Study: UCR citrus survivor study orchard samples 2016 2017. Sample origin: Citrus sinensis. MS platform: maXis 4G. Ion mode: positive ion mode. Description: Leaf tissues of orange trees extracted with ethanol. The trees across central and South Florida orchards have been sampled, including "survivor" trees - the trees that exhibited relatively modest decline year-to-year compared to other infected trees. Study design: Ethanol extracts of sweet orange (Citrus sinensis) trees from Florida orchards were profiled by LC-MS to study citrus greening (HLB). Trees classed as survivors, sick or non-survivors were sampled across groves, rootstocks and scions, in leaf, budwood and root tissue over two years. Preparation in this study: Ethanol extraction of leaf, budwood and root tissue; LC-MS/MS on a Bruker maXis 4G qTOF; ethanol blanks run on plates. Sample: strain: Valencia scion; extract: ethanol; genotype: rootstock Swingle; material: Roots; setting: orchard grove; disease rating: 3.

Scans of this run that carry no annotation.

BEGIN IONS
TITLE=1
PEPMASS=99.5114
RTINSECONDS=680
97.0085 999
98.0084 535
88.0022 500
87.0049 321
END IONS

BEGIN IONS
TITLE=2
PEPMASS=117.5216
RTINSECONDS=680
114.0224 999
94.9442 870
76.9332 677
END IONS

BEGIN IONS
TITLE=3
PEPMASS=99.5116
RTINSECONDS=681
97.0091 999
88.0040 327
78.9978 144
END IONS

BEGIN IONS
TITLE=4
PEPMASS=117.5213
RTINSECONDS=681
94.9417 999
104.9362 764
END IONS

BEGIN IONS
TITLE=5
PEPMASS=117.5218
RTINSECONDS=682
104.9305 999
98.9572 912
94.9400 825
115.8844 478
END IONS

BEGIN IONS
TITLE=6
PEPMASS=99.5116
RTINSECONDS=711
88.0031 999
97.0061 666
80.0578 416
92.9445 291
END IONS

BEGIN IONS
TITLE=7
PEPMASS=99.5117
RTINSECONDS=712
97.0073 999
98.0078 937
88.0068 350
92.9390 337
74.9327 212
END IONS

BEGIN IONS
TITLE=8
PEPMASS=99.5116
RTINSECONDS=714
97.0075 999
99.5127 793
88.0052 694
97.9961 91
END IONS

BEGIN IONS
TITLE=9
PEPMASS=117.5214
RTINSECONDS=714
76.9295 999
74.9332 400
END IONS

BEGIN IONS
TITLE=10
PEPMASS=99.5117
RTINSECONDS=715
88.0036 999
78.9965 579
74.9379 158
END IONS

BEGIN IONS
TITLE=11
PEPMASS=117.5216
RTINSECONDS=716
76.9323 999
96.0108 782
END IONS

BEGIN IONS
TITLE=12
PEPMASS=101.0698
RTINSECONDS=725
101.0694 999
96.9256 38
END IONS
